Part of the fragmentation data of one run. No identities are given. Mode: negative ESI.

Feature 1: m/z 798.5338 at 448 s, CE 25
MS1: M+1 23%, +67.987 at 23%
231.152=73%
265.015=60%
281.248=100%
305.250=75%

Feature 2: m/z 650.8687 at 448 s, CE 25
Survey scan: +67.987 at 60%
135.865=23%
174.955=64%
207.937=27%
242.943=100%
310.930=46%
378.918=24%
510.502=23%
632.758=28%

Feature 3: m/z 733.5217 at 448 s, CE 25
78.957=7%
138.932=2%
168.042=17%
253.226=2%
521.963=2%
575.648=4%
575.725=2%
673.409=3%
673.528=100%
673.645=3%

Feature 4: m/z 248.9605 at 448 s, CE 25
112.984=100%

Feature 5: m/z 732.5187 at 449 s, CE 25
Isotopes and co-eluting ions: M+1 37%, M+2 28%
110.019=52%
150.842=58%
158.100=49%
255.233=58%
684.311=56%
732.515=100%

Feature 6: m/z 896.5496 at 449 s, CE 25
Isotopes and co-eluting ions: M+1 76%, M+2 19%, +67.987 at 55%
92.064=6%
109.938=4%
112.984=5%
223.000=6%
241.011=20%
241.217=16%
288.293=13%
377.211=10%
828.563=100%

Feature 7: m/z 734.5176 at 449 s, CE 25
78.957=4%
81.967=3%
92.943=3%
160.893=3%
160.945=3%
168.043=16%
459.358=4%
576.623=4%
673.525=6%
674.532=100%

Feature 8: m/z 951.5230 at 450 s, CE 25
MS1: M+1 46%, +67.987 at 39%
112.984=18%
143.982=12%
241.011=27%
283.264=27%
753.223=12%
883.531=100%

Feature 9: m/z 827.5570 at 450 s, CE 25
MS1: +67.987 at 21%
241.011=21%
241.217=24%
287.285=14%
300.144=8%
377.210=22%
539.256=13%
540.471=9%
564.427=8%
618.263=9%
827.556=100%

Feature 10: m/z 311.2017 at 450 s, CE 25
83.005=7%
100.951=7%
146.960=9%
149.096=15%
174.955=94%
229.831=9%
311.199=100%

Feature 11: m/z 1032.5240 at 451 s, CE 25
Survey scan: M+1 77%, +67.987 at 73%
91.025=11%
104.070=10%
151.008=11%
241.012=13%
241.218=11%
330.980=21%
389.196=11%
398.973=17%
678.871=12%
828.560=100%
990.073=13%

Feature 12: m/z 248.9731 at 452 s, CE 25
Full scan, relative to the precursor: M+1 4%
112.984=1%
248.973=100%

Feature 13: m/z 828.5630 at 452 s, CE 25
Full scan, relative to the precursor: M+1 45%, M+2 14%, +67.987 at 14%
78.958=3%
92.058=1%
92.064=7%
96.968=1%
114.054=1%
152.995=9%
207.140=1%
223.001=6%
241.012=28%
241.217=27%
259.021=1%
288.260=1%
288.293=27%
297.038=5%
315.049=1%
377.210=17%
395.221=2%
424.286=2%
539.263=14%
557.273=3%
586.341=2%
828.562=100%

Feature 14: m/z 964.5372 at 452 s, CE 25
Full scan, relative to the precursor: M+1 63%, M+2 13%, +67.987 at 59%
92.064=7%
152.995=6%
163.808=6%
241.012=20%
241.217=16%
288.292=14%
297.236=5%
377.209=10%
451.149=6%
459.917=6%
522.435=7%
539.261=8%
711.764=6%
828.563=100%
884.591=7%

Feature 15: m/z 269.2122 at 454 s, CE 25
248.156=10%
269.213=100%

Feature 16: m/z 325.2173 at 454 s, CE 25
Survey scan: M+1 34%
84.097=8%
92.024=8%
102.080=9%
146.957=8%
237.768=7%
261.809=8%
325.218=100%

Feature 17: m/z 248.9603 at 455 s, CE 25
112.984=100%

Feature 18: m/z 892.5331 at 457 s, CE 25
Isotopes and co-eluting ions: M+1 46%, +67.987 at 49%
79.038=6%
112.984=100%
234.014=6%
380.381=5%
565.992=6%

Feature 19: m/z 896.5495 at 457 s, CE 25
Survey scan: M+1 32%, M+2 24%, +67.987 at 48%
184.091=57%
305.725=85%
310.208=67%
435.179=71%
828.556=100%
874.015=68%

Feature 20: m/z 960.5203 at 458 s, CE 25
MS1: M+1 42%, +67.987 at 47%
112.984=100%
235.947=7%
287.730=6%
575.610=11%
575.685=9%
826.578=6%

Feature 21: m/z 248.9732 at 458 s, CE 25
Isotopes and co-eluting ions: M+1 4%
112.984=1%
248.973=100%

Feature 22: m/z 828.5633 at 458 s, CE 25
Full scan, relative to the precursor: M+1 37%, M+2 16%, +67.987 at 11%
97.993=8%
152.994=12%
167.051=9%
189.885=9%
241.011=29%
241.217=20%
288.292=34%
351.735=10%
377.209=21%
408.014=10%
409.840=11%
539.261=15%
695.846=11%
828.559=100%

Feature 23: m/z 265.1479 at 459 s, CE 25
92.874=7%
96.958=11%
145.120=8%
155.060=8%
265.148=100%

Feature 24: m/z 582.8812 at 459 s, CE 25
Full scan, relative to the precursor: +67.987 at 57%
86.960=27%
97.478=59%
174.955=100%
242.945=89%
279.410=29%

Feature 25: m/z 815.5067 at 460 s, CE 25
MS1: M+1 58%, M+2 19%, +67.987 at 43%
112.984=11%
255.233=100%
270.117=9%
281.249=96%
437.662=7%
725.523=8%
747.518=69%

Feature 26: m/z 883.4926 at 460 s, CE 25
91.937=13%
102.955=15%
108.069=13%
152.994=22%
164.185=13%
216.752=13%
230.033=21%
241.012=42%
255.233=100%
281.249=86%
283.265=17%
285.723=14%
298.289=13%
304.314=15%
633.247=14%
684.933=15%
747.522=86%

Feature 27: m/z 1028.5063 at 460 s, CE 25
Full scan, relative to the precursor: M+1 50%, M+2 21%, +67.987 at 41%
112.984=100%
248.901=9%
448.292=9%
836.963=10%

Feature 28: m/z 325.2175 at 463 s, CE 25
78.342=8%
163.113=7%
232.691=7%
325.218=100%

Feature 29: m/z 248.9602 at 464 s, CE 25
112.984=100%

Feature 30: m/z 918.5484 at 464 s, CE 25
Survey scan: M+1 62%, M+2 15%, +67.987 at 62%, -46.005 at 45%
112.984=100%
192.995=6%
318.744=6%
353.187=6%
575.538=14%
575.631=15%
683.778=6%

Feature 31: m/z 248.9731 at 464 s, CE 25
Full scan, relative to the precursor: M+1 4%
112.984=1%
248.973=100%

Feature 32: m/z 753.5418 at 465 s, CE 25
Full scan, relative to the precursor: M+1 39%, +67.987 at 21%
77.976=2%
78.958=18%
96.968=7%
118.004=2%
152.995=50%
241.217=100%
288.292=39%
377.210=67%
395.220=24%
424.285=13%
442.297=3%
551.626=2%
666.510=80%
753.538=18%

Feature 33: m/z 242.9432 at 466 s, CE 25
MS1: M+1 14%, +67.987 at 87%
139.949=4%
146.960=31%
174.955=100%
225.150=7%

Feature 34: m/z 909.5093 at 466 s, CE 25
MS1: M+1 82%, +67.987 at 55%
102.955=9%
104.082=5%
112.150=4%
146.884=5%
163.884=5%
179.926=5%
281.249=100%
520.156=6%
647.652=6%
773.531=51%

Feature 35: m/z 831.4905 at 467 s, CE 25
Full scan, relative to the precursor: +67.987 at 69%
112.984=30%
127.111=13%
247.853=16%
281.249=100%
351.663=13%
352.759=14%
400.157=15%
400.733=20%
427.323=13%
436.088=16%
617.916=15%
648.023=14%
717.566=15%
773.529=19%
831.498=26%

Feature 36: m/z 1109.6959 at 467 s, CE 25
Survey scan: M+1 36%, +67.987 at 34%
101.023=62%
416.916=60%
575.444=100%
575.523=65%
878.073=55%
1103.189=70%

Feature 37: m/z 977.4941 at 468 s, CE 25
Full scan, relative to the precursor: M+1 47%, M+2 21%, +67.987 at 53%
78.004=10%
102.955=13%
116.105=9%
133.171=10%
167.071=9%
190.240=10%
205.858=10%
281.249=100%
358.968=12%
515.588=11%
676.314=12%
758.276=13%
773.531=45%

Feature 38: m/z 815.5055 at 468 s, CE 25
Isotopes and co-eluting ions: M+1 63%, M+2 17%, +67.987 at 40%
84.010=17%
229.245=14%
255.232=87%
281.248=95%
283.885=14%
372.765=14%
616.277=14%
747.516=100%
764.623=14%

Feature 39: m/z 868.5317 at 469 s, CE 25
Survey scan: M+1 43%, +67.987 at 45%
112.984=100%
113.878=11%
168.128=13%
359.200=12%

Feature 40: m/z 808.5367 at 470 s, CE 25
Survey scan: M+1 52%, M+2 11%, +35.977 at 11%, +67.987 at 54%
75.972=1%
152.995=11%
171.006=2%
217.157=2%
241.217=39%
248.922=1%
283.264=5%
287.286=2%
288.293=100%
309.210=2%
377.209=4%
419.258=5%
426.485=2%
451.247=3%
469.257=4%
624.220=2%
721.485=4%
740.413=3%
740.547=86%

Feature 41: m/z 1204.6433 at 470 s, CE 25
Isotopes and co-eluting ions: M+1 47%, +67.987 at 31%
112.984=100%
130.867=18%
139.970=16%
161.045=23%
179.055=20%
457.444=16%
698.549=19%
763.016=18%
921.812=17%
1022.657=44%
1132.099=19%

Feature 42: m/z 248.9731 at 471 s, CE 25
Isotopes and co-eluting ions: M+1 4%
112.984=1%
248.973=100%

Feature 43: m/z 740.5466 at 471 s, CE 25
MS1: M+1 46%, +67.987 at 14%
152.995=9%
171.006=2%
227.032=1%
241.217=38%
287.286=1%
288.293=100%
377.210=3%
451.248=2%
469.257=4%
498.322=1%
740.546=50%

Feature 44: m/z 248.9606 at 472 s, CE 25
112.984=100%

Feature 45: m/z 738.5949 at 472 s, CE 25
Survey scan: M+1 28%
82.102=13%
89.023=30%
101.023=22%
113.023=15%
119.033=24%
144.922=14%
236.260=18%
241.218=26%
286.280=44%
301.218=32%
302.220=21%
530.536=70%
692.586=100%

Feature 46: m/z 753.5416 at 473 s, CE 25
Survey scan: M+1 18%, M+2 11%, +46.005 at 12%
78.957=28%
110.905=6%
152.995=55%
236.253=7%
241.217=100%
288.293=39%
377.210=100%
395.220=32%
399.726=7%
424.286=19%
533.506=7%
666.510=94%
753.543=19%

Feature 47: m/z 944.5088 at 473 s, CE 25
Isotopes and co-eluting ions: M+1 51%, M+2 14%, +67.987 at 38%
112.984=8%
139.040=2%
152.995=6%
241.217=21%
242.966=3%
288.293=50%
288.318=1%
302.161=2%
310.953=4%
469.258=4%
537.231=2%
716.107=2%
740.412=3%
740.546=100%
808.532=4%

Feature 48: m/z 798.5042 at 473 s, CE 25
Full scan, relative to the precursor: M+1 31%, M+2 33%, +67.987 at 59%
112.985=33%
152.995=6%
236.919=4%
241.217=38%
288.293=100%
315.076=5%
583.583=5%
588.928=5%
591.917=5%
621.214=5%
740.546=91%
798.501=29%

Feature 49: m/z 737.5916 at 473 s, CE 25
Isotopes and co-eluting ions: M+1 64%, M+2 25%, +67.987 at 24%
89.022=46%
97.983=11%
101.023=38%
119.034=28%
140.011=17%
241.217=12%
255.233=79%
256.236=52%
257.228=26%
258.232=12%
301.217=100%
302.220=95%
445.166=11%
452.278=20%
453.285=13%
529.534=91%
691.584=88%

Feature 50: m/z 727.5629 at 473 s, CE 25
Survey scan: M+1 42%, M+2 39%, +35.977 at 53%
330.258=51%
339.089=50%
552.684=65%
727.564=100%

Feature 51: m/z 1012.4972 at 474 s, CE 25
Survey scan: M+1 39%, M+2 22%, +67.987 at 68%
95.039=5%
112.984=23%
122.964=4%
184.871=4%
209.014=4%
241.217=8%
272.082=5%
288.292=37%
310.952=20%
340.960=5%
721.845=4%
732.462=5%
740.547=100%
808.533=6%
823.800=5%

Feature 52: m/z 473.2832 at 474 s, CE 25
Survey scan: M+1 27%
109.046=5%
182.071=7%
443.364=5%
473.282=100%

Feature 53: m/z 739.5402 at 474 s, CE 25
152.995=9%
171.006=3%
241.217=43%
287.286=100%
377.209=4%
451.246=1%
469.256=4%
739.541=55%

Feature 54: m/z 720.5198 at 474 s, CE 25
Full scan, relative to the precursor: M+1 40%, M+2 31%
88.809=26%
97.474=63%
97.481=100%
176.155=29%
195.843=31%
720.520=93%

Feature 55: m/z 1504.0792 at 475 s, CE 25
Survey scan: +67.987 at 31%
87.310=9%
97.474=16%
97.481=40%
105.527=9%
152.995=10%
163.959=9%
188.047=10%
189.656=8%
200.665=10%
216.015=9%
229.968=10%
241.217=39%
288.293=100%
288.710=9%
740.545=80%
838.264=10%

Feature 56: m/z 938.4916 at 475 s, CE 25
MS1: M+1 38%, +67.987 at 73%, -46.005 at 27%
96.927=20%
114.121=21%
236.948=88%
254.956=26%
304.935=100%
328.995=74%
378.972=35%
513.239=22%
524.436=25%
553.204=26%
922.634=26%

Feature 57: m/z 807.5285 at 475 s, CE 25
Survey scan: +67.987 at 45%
152.995=21%
168.811=10%
241.217=38%
287.287=100%
396.343=9%
575.481=11%
575.591=29%
739.543=96%
740.805=9%
758.620=9%

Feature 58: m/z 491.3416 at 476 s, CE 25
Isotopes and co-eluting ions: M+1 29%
87.960=10%
92.885=11%
234.288=12%
245.199=12%
433.263=100%

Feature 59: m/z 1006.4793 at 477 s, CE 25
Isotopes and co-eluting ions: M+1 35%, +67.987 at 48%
236.946=37%
304.936=100%
372.922=53%
541.690=34%
620.650=30%
731.857=32%
774.861=32%
788.449=32%

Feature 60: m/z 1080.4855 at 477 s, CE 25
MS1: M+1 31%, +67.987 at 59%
93.868=12%
112.985=63%
138.852=12%
288.293=37%
395.049=16%
396.889=16%
545.279=13%
740.545=100%
808.534=18%
970.686=15%

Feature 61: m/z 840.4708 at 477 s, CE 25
400.394=44%
405.681=38%
481.308=36%
483.148=34%
840.466=100%

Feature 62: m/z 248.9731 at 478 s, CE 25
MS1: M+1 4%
112.984=1%
248.973=100%

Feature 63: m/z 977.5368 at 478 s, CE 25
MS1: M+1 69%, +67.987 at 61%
106.053=6%
147.961=6%
152.995=9%
241.012=30%
281.248=18%
283.264=22%
296.832=7%
327.233=16%
333.405=6%
369.124=6%
389.840=6%
419.257=11%
493.115=8%
493.449=7%
581.309=14%
697.882=6%
701.359=6%
773.532=16%
909.550=100%
943.255=7%
951.158=7%

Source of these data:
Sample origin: Homo sapiens
Mass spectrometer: Thermo Q Exactive Orbitrap
Study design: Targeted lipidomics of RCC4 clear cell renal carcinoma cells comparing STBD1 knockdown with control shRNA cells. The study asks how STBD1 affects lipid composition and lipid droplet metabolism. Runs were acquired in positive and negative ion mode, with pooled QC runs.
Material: renal cancer cells
Method: negative ion mode
Medium: DMEM with 10% fetal bovine serum
Strain: RCC4
Genotype: STBD1 knockdown (shSTBD1)
Extract: methanol-chloroform lipid extraction
Project: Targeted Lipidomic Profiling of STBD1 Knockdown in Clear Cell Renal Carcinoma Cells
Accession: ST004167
